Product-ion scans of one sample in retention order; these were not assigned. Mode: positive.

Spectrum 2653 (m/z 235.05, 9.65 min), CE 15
|m/e|INTENSITY|
|---:|---:|
|138.95|999|
|203.47|569|
|122.95|529|
|217.05|470|
|139.20|400|
|210.80|370|
|148.97|350|
|81.07|279|
|164.96|242|
|189.73|220|
|60.11|200|
|110.07|190|
|140.94|190|
|235.05|180|
|138.98|170|
|164.96|168|
|137.00|160|
|71.49|160|
|78.99|150|
|162.98|150|
|167.43|150|
|193.00|150|
|201.47|150|
|58.81|140|
|139.66|140|
|156.96|140|
|170.13|140|
|179.98|140|

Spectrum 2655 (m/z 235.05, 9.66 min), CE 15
|m/e|INTENSITY|
|---:|---:|
|138.95|999|
|177.61|193|
|216.99|184|
|235.05|125|
|117.00|121|
|159.05|116|
|78.98|102|
|150.56|99|
|166.98|94|
|139.02|90|
|170.08|81|
|120.94|80|
|84.08|75|
|131.01|71|
|185.05|67|
|198.08|63|

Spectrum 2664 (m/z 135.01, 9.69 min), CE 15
|m/e|INTENSITY|
|---:|---:|
|53.16|999|
|67.63|639|
|124.47|599|
|135.01|533|
|123.06|519|
|51.80|490|
|98.27|480|
|79.98|466|
|86.81|465|
|71.00|440|
|59.93|426|
|66.34|426|
|80.50|400|
|60.85|386|
|52.30|373|
|52.89|373|
|106.57|373|
|119.35|373|
|78.98|369|
|103.35|360|
|53.02|342|
|53.73|320|
|100.20|317|
|105.04|307|
|59.98|280|
|78.99|244|
|70.94|200|
|74.09|200|
|102.03|187|

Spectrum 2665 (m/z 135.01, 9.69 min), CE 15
|m/e|INTENSITY|
|---:|---:|
|104.62|999|
|108.21|437|
|103.97|416|
|109.23|395|
|135.00|333|

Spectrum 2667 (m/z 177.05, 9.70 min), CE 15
|m/e|INTENSITY|
|---:|---:|
|105.00|999|
|88.02|941|
|103.02|656|
|129.03|412|
|135.01|412|
|159.05|384|
|133.85|378|
|83.15|302|
|89.00|285|
|84.25|273|
|127.80|273|
|160.04|244|
|98.02|232|
|114.01|232|
|117.00|226|
|65.27|214|
|51.70|209|
|164.37|209|
|85.55|203|
|88.07|197|
|131.02|192|
|135.16|192|
|62.99|180|
|112.08|174|
|132.01|174|
|103.75|163|
|136.64|163|
|74.30|162|
|107.01|145|
|169.38|145|
|72.85|139|
|86.69|139|
|97.01|139|
|103.37|139|
|115.07|139|
|146.91|139|

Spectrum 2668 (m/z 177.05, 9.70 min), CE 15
|m/e|INTENSITY|
|---:|---:|
|159.04|999|
|117.00|719|
|62.99|637|
|78.98|619|
|131.01|467|
|135.01|390|
|105.00|385|
|98.97|192|
|113.00|170|
|87.02|160|
|166.31|119|
|160.05|112|
|163.14|110|
|116.02|105|
|133.03|105|
|91.10|101|
|77.00|92|
|93.00|92|
|115.02|92|
|79.13|87|
|114.00|87|
|63.99|86|
|96.59|82|
|152.01|82|
|80.98|73|
|144.56|69|
|65.69|64|
|160.05|57|

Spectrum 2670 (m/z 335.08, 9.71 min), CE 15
|m/e|INTENSITY|
|---:|---:|
|138.95|999|
|219.01|604|
|156.96|348|
|261.05|300|
|190.98|259|
|201.00|185|
|177.00|183|
|122.95|167|
|189.00|145|
|220.01|133|
|194.97|131|
|159.04|130|
|321.14|124|
|220.91|121|
|162.98|120|
|261.05|118|
|262.05|108|
|140.97|102|
|117.00|99|
|150.79|94|
|54.41|89|
|220.99|86|
|178.98|85|
|170.99|81|
|219.01|79|
|101.00|75|
|203.98|75|
|164.97|75|
|287.10|73|
|92.54|71|
|202.90|69|
|221.01|63|
|122.06|62|
|164.96|62|
|172.97|60|
|221.98|59|

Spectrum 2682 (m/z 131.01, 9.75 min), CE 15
|m/e|INTENSITY|
|---:|---:|
|50.52|999|
|75.85|954|
|78.98|802|
|104.45|606|
|121.37|560|
|112.22|530|
|81.40|515|
|55.50|469|
|115.16|469|
|62.14|424|
|53.52|394|
|117.18|394|
|69.64|379|
|77.76|363|
|106.40|363|
|125.69|362|
|74.03|358|
|66.15|348|
|119.06|318|
|101.85|303|
|85.01|300|
|69.05|257|
|97.05|257|
|117.14|257|
|65.98|227|
|114.97|227|
|93.00|212|

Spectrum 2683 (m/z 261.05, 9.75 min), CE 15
|m/e|INTENSITY|
|---:|---:|
|212.15|999|
|227.08|936|
|213.25|789|
|122.96|579|
|162.98|431|
|79.06|418|
|87.09|358|
|200.99|358|
|219.01|358|
|86.89|347|
|160.95|294|
|158.96|273|
|202.08|273|
|172.97|252|
|180.99|252|
|245.09|252|
|123.02|252|
|68.24|242|
|141.14|242|
|58.15|231|
|142.99|200|
|247.91|200|
|138.95|189|
|178.16|179|
|177.53|168|
|153.17|158|
|197.07|147|

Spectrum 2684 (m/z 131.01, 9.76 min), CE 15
|m/e|INTENSITY|
|---:|---:|
|78.98|999|
|113.00|576|
|107.69|228|
|54.72|163|

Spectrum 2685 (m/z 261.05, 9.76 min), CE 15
|m/e|INTENSITY|
|---:|---:|
|54.11|999|
|182.16|929|
|129.94|836|
|138.95|720|
|146.95|720|
|192.06|697|
|168.97|674|
|78.98|646|
|164.98|627|
|122.96|604|
|141.96|558|
|80.99|535|
|143.08|535|
|204.13|535|
|160.04|511|
|164.96|465|
|165.01|418|
|165.68|418|
|162.98|385|
|136.97|349|
|176.96|325|

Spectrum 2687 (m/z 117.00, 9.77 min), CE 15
|m/e|INTENSITY|
|---:|---:|
|79.23|999|
|77.43|841|
|70.80|719|
|109.75|684|
|86.55|666|
|51.59|648|
|95.18|596|
|81.69|561|
|111.63|561|
|98.53|526|
|112.08|508|
|73.57|473|
|108.49|456|
|74.54|439|
|93.36|421|
|114.26|421|
|73.95|386|
|85.22|386|
|86.89|386|
|117.05|333|
|100.08|295|
|106.92|263|

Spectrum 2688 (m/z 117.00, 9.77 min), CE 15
|m/e|INTENSITY|
|---:|---:|
|99.04|999|
|117.00|892|

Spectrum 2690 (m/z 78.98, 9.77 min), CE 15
|m/e|INTENSITY|
|---:|---:|
|53.31|999|
|77.28|799|
|69.38|774|
|51.68|649|
|56.85|589|
|77.16|575|

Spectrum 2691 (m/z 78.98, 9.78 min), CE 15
|m/e|INTENSITY|
|---:|---:|
|56.31|999|
|64.14|956|

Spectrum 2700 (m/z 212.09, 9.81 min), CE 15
|m/e|INTENSITY|
|---:|---:|
|63.92|999|
|194.12|623|
|74.59|519|
|69.40|431|
|92.34|423|
|95.51|416|
|159.04|416|
|165.97|384|
|58.62|368|
|79.98|360|
|143.89|320|
|136.66|312|
|137.00|312|
|141.21|312|
|194.98|312|
|79.92|304|
|85.12|296|
|99.28|296|
|100.89|280|
|78.98|271|
|113.10|264|
|125.47|256|
|158.10|256|
|187.82|256|
|54.32|255|
|106.76|240|
|120.57|240|
|202.21|240|
|212.18|232|
|97.01|224|
|74.28|216|
|91.52|216|
|103.32|208|
|127.10|207|
|100.93|200|
|135.28|192|

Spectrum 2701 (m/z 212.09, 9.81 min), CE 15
|m/e|INTENSITY|
|---:|---:|
|78.98|999|
|113.10|974|
|179.42|856|
|80.98|686|
|85.07|619|
|158.06|619|
|158.96|595|
|176.07|595|
|177.13|523|
|140.95|500|
|126.10|428|
|153.15|404|
|75.22|357|
|90.92|357|
|159.04|357|
|184.84|357|
|103.71|333|

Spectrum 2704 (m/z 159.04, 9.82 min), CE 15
|m/e|INTENSITY|
|---:|---:|
|117.00|999|
|88.16|696|
|66.92|598|
|139.68|581|
|52.55|563|
|54.69|491|
|60.18|467|
|86.10|442|
|144.86|401|
|142.03|369|
|131.04|336|
|101.01|315|
|94.48|311|
|57.46|303|
|152.43|302|
|80.68|297|
|87.36|287|
|62.99|270|
|74.52|270|
|113.00|265|
|52.79|262|
|63.75|262|
|152.61|254|
|111.02|254|
|69.81|246|
|74.73|246|
|67.95|229|
|113.00|221|
|135.17|221|
|144.03|213|
|101.00|209|
|55.05|197|
|141.03|188|
|66.08|164|
|159.04|164|
|115.02|156|

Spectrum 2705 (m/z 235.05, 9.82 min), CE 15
|m/e|INTENSITY|
|---:|---:|
|164.96|999|
|138.95|831|
|120.94|722|
|150.89|638|
|140.96|530|
|141.04|457|
|126.56|409|
|154.08|397|
|152.11|385|
|162.99|385|
|110.93|349|
|182.97|349|
|79.13|337|
|202.98|325|
|218.22|313|
|126.04|277|
|148.04|277|
|174.97|277|
|57.16|265|
|158.96|241|
|222.44|241|
|202.99|229|
|71.78|205|
|123.19|205|
|168.94|193|
|194.59|193|
|89.82|192|
|92.81|180|
|156.95|180|
|199.18|180|
|235.05|180|

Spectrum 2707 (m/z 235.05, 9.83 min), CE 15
|m/e|INTENSITY|
|---:|---:|
|138.95|999|
|235.05|320|
|178.12|307|
|54.08|233|
|202.08|207|
|150.10|173|
|215.94|173|
|116.03|147|
|195.97|147|
|78.98|107|
|135.17|107|
|157.43|107|
|51.01|100|
|140.94|100|
|158.49|100|
|156.96|93|

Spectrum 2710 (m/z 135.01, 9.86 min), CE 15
|m/e|INTENSITY|
|---:|---:|
|116.69|999|
|93.62|432|
|105.00|200|
|79.40|194|
|107.35|178|
|130.15|167|
|87.93|157|
|100.08|146|
|63.88|130|
|108.14|130|
|128.28|124|
|128.47|124|
|85.32|119|
|78.99|118|
|99.23|108|
|131.82|108|
|100.84|103|
|104.79|97|
|59.89|96|
|62.99|92|
|50.86|86|
|50.62|81|

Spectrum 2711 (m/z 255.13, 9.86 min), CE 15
|m/e|INTENSITY|
|---:|---:|
|156.96|999|
|202.08|991|
|138.95|798|
|139.95|398|
|246.12|339|
|122.95|288|
|100.08|254|
|121.03|254|
|165.00|253|
|78.98|229|
|52.01|220|
|81.05|203|
|237.01|203|
|157.96|195|
|140.97|186|
|180.99|170|
|194.02|170|
|111.36|169|
|173.05|169|
|117.16|161|
|176.07|161|
|239.11|153|
|160.04|144|
|120.33|136|
|222.10|136|
|126.10|127|
|244.89|127|
|142.95|119|
|165.83|119|
|178.13|119|
|203.09|119|

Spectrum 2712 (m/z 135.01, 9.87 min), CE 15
|m/e|INTENSITY|
|---:|---:|
|78.98|999|
|105.00|928|
|111.01|619|
|78.76|595|
|115.47|492|
|63.99|380|

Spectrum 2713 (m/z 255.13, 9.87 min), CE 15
|m/e|INTENSITY|
|---:|---:|
|138.95|999|
|113.11|830|
|238.10|689|
|78.98|556|
|250.33|467|
|202.08|422|
|242.18|393|
|250.81|341|
|138.94|306|
|143.11|282|
|178.07|230|
|124.95|222|
|215.09|185|
|228.02|185|
|156.96|170|
|255.22|170|
|124.18|163|
|156.14|141|
|201.54|141|
|255.13|126|
|80.05|119|
|236.05|119|
|204.08|111|
|122.95|104|

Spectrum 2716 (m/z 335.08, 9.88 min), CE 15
|m/e|INTENSITY|
|---:|---:|
|138.95|999|
|162.98|340|
|219.01|250|
|122.95|223|
|219.00|194|
|261.05|175|
|159.04|170|
|190.98|162|
|297.86|156|
|194.97|137|
|220.01|132|
|156.96|129|
|164.96|118|
|106.96|117|
|319.48|109|
|335.09|92|
|78.98|88|
|177.00|82|
|220.99|81|
|201.82|80|
|139.95|78|
|126.08|77|
|148.97|77|
|164.98|77|
|220.91|68|
|173.38|63|
|219.03|63|
|140.97|63|
|87.80|59|
|157.09|58|
|232.98|58|
|74.07|57|
|107.41|55|
|221.92|54|
|189.00|54|
|162.95|53|

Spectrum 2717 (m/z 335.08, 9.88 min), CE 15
|m/e|INTENSITY|
|---:|---:|
|138.95|999|
|122.96|483|
|162.98|406|
|164.96|284|
|190.98|284|
|194.97|231|
|156.96|228|
|261.05|222|
|159.04|212|
|139.95|164|
|219.01|149|
|191.98|133|
|140.96|130|
|140.95|127|
|220.99|123|
|220.01|105|
|172.97|97|
|160.05|92|
|201.00|87|
|217.03|81|
|117.00|80|
|202.90|78|
|79.06|77|
|144.97|77|
|279.12|74|
|186.91|73|
|201.00|69|
|155.99|68|
|238.92|66|
|256.11|65|
|176.96|62|
|322.14|62|
|104.94|59|
|174.98|58|
|166.96|57|
|98.72|56|

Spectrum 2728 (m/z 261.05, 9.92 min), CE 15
|m/e|INTENSITY|
|---:|---:|
|182.34|999|
|187.05|744|
|145.60|679|
|104.82|528|
|158.36|462|
|79.96|424|
|180.93|405|
|219.77|396|
|239.45|396|
|89.80|386|
|151.63|386|
|187.46|349|
|80.39|330|
|195.14|330|
|83.13|311|
|249.90|311|
|120.21|310|
|58.73|301|
|118.96|301|
|124.95|301|
|128.35|301|
|245.52|301|
|59.52|283|
|182.57|283|
|219.01|283|
|160.92|254|
|148.97|245|
|158.02|245|
|175.16|236|
|227.05|236|
|179.04|226|
|214.15|217|
|102.08|207|
|80.98|184|
|167.99|179|
|56.89|170|

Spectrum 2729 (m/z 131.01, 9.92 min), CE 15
|m/e|INTENSITY|
|---:|---:|
|113.00|999|
|101.11|675|
|124.41|513|
|78.98|486|
|82.02|446|
|82.07|432|
|123.01|405|

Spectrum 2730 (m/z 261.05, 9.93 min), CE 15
|m/e|INTENSITY|
|---:|---:|
|138.95|999|
|60.82|626|
|201.00|541|
|122.95|526|
|79.41|409|
|102.98|385|
|139.95|385|
|160.04|337|
|219.01|289|
|73.64|272|
|146.95|239|
|103.20|229|
|191.98|229|
|79.71|217|
|151.28|217|
|77.77|205|
|164.96|202|
|127.12|193|
|201.10|193|
|78.99|180|
|156.96|180|
|181.36|180|
|222.24|180|
|81.28|169|

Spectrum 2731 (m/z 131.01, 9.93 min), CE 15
|m/e|INTENSITY|
|---:|---:|
|105.04|999|
|117.00|845|
|78.98|730|
|50.98|538|
|101.84|538|

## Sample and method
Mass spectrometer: Waters SYNAPT G2-S
